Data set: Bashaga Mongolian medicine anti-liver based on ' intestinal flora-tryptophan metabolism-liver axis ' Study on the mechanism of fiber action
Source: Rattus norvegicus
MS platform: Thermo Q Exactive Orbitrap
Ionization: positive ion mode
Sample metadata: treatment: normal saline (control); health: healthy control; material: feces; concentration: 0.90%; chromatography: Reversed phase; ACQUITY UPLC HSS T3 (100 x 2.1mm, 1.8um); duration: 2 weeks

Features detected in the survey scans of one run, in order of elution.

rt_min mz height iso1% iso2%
0.76 159.9694 1.7e7 - -
0.97 146.1654 6.2e6 6 -
1.01 111.0099 3.3e7 7 4
1.01 250.9336 3.4e6 15 15
1.01 128.0235 2.6e6 - -
1.01 141.0511 2.5e6 - -
1.04 128.0196 4.5e8 3 14
1.04 110.0092 2.6e8 10 15
1.04 218.9839 1.3e8 25 28
1.04 241.9998 8.6e7 25 28
1.04 151.0355 7.3e7 4 13
1.04 129.0204 5.8e7 6 5
1.04 105.0038 3.5e7 15 16
1.04 200.9732 3.4e7 24 26
1.04 146.0300 3.4e7 2 14
1.04 100.0249 2.8e7 3 23
1.04 216.9509 2.1e7 12 13
1.04 125.9866 2.0e7 3 1
1.04 234.9614 1.4e7 12 12
1.04 223.9892 1.2e7 26 25
1.04 152.0362 8.8e6 13 -
1.04 286.9586 8.0e6 - -
1.04 232.9232 7.3e6 18 16
1.04 132.9984 7.3e6 12 19
1.04 143.9970 6.8e6 - -
1.04 118.0353 6.5e6 11 15
1.04 101.0257 5.0e6 - -
1.04 400.9391 5.0e6 - -
1.04 255.9391 5.0e6 - -
1.04 102.9708 4.8e6 - -
1.04 265.0157 4.7e6 27 24
1.04 198.9403 4.6e6 - -
1.04 257.9773 4.5e6 - -
1.04 169.0460 4.5e6 13 12
1.04 147.0308 3.8e6 - -
1.04 239.9668 3.8e6 - -
1.04 288.9559 3.4e6 - -
1.04 156.0143 3.3e6 15 -
1.04 123.0142 3.3e6 6 18
1.04 182.9624 3.3e6 - -
1.04 402.9364 3.3e6 39 -
1.04 190.9889 3.2e6 - -
1.04 273.9497 3.1e6 - -
1.04 287.9594 3.0e6 - -
1.04 401.9401 2.9e6 - -
1.04 147.0253 2.9e6 - -
1.04 268.9480 2.9e6 - -
1.04 142.0352 2.6e6 - -
1.04 222.9789 2.6e6 - -
1.04 261.0056 2.5e6 - -
1.04 114.9880 2.5e6 - -
1.04 304.9692 2.4e6 - -
1.11 147.1130 1.9e7 - -
1.11 130.0865 1.0e7 - -
1.18 188.1761 1.2e7 9 -
1.18 209.1288 1.1e7 - -
1.18 156.0771 3.4e6 7 -
1.18 171.1495 2.3e6 - -
1.25 104.1076 1.8e7 6 -
1.25 175.1193 8.1e6 5 -
1.25 219.0268 6.4e6 - -
1.25 187.1444 2.5e6 - -
1.25 134.1178 2.4e6 - -
1.25 134.0451 2.3e6 - -
1.29 203.0529 1.1e7 8 -
1.29 164.1285 1.1e7 8 -
1.29 120.0660 8.2e6 4 -
1.29 319.1614 5.8e6 11 -
1.29 270.9669 4.4e6 - -
1.29 249.0458 2.7e6 - -
1.29 289.1509 2.5e6 - -
1.29 147.0767 2.4e6 - -
1.29 167.0740 2.3e6 - -
1.32 148.0607 9.5e7 5 1
1.32 159.0767 4.7e7 6 -
1.32 130.0502 3.2e7 5 -
1.32 204.0870 1.9e7 7 -
1.32 280.9958 1.1e7 7 7
1.32 451.0305 7.7e6 15 38
1.32 381.0798 6.6e6 - -
1.32 258.1104 6.1e6 - -
1.32 132.1135 5.8e6 - -
1.32 399.1449 5.6e6 17 -
1.32 174.9692 5.5e6 - -
1.32 206.1027 5.0e6 8 -
1.32 115.0871 4.9e6 - -
1.32 102.0556 4.5e6 - -
1.32 225.1236 3.5e6 - -
1.32 234.9903 3.3e6 - -
1.32 231.1455 3.2e6 - -
1.32 294.0035 3.1e6 - -
1.32 295.0117 2.6e6 - -
1.32 113.0715 2.6e6 - -
1.32 305.1248 2.4e6 - -
1.32 298.0624 2.2e6 - -
1.32 330.1187 2.1e6 - -
1.36 176.1033 4.4e7 7 9
1.36 242.1138 6.9e6 9 -
1.36 162.1127 4.8e6 8 -
1.36 208.1183 2.4e6 - -
1.36 198.0975 2.4e6 - -
1.39 112.0511 2.9e7 - -
1.39 246.1815 2.5e7 11 -
1.39 265.1121 8.6e6 - -
1.39 202.0713 5.5e6 - -
1.39 148.0970 4.8e6 7 -
1.39 122.0717 3.5e6 - -
1.39 265.0009 2.7e6 - -
1.39 175.1080 2.6e6 13 -
1.39 176.1284 2.3e6 - -
1.43 250.9852 6.3e6 - -
1.43 192.9797 3.6e6 - -
1.43 174.0764 2.1e6 - -
1.46 116.0711 3.4e7 6 -
1.46 118.0867 2.4e7 5 -
1.46 360.1504 6.7e6 14 -
1.46 365.1059 5.5e6 - -
1.46 325.1133 5.1e6 13 -
1.46 443.0487 5.1e6 16 8
1.46 132.1022 4.8e6 - -
1.46 186.0764 4.4e6 - -
1.46 146.1178 3.9e6 - -
1.46 370.0836 3.4e6 - -
1.46 222.0975 3.1e6 - -
1.46 145.0498 3.0e6 - -
1.46 168.0658 2.6e6 - -
1.46 244.0795 2.6e6 - -
1.46 175.0717 2.4e6 - -
1.46 160.0971 2.2e6 - -
1.50 138.0552 7.4e6 8 -
1.50 113.9642 6.6e6 - -
1.50 276.1193 4.2e6 - -
1.53 148.1334 3.6e8 - -
1.53 141.0661 2.0e7 - -
1.53 130.0866 6.7e6 - -
1.53 189.1236 5.3e6 10 -
1.53 176.0920 4.6e6 9 -
1.53 266.1601 4.1e6 - -
1.53 290.1349 3.2e6 13 13
1.53 219.0978 3.1e6 - -
1.53 246.1087 2.8e6 - -
1.53 202.0825 2.7e6 - -
1.53 190.1077 2.6e6 - -
1.60 184.0720 2.6e6 - -
1.68 128.9511 3.2e6 3 -
1.85 159.9694 2.7e7 4 7
1.85 139.9635 3.6e6 - -
1.85 200.9727 2.3e6 9 -
2.00 118.0867 1.5e7 6 -
2.14 136.0620 1.6e8 - -
2.14 290.1349 1.4e7 11 3
2.14 186.0876 7.1e6 - -
2.14 132.1022 6.3e6 6 -
2.14 130.0866 3.5e6 6 -
2.14 266.1600 3.2e6 - -
2.14 137.0591 2.7e6 - -
2.17 113.0351 2.0e7 5 -
2.17 264.1444 6.2e6 10 -
2.17 246.1339 6.0e6 10 -
2.17 238.1553 4.1e6 16 -
2.17 174.1128 3.1e6 8 -
2.21 155.0817 7.0e6 - -
2.21 212.9596 5.1e6 - -
2.21 230.9702 2.1e6 - -
2.23 141.9589 6.0e7 3 4
2.23 150.0586 1.6e7 5 -
2.23 182.9856 7.3e6 6 14
2.23 133.0321 5.7e6 - -
2.23 131.9746 4.3e6 - -
2.23 128.9511 3.0e6 - -
2.23 158.9616 2.8e6 - -
2.23 148.9773 2.1e6 - -
2.27 137.0712 2.4e6 8 -
2.31 124.0397 1.1e8 7 -
2.31 139.0505 1.7e7 7 1
2.45 137.0461 1.6e8 5 -
2.45 176.1285 1.5e7 - -
2.45 170.0815 1.4e7 9 -
2.45 260.1246 9.7e6 11 -
2.45 230.1867 9.3e6 - -
2.45 299.1606 7.3e6 17 -
2.45 192.1599 5.8e6 - -
2.45 363.1403 5.5e6 - -
2.45 160.0608 5.5e6 - -
2.45 262.1289 5.0e6 - -
2.45 244.1184 4.8e6 - -
2.45 152.0710 4.5e6 - -
2.45 187.1081 4.4e6 - -
2.45 232.1547 4.2e6 - -
2.45 250.1554 3.5e6 - -
2.45 146.1179 3.4e6 - -
2.45 188.0921 2.9e6 - -
2.45 144.1023 2.6e6 - -
2.45 166.0727 2.3e6 - -
2.45 138.0432 2.3e6 - -
2.45 190.1077 2.2e6 - -
2.48 153.0410 4.4e7 6 -
2.48 234.1340 5.5e6 - -
2.48 259.1293 5.4e6 10 20
2.48 156.0658 4.5e6 - -
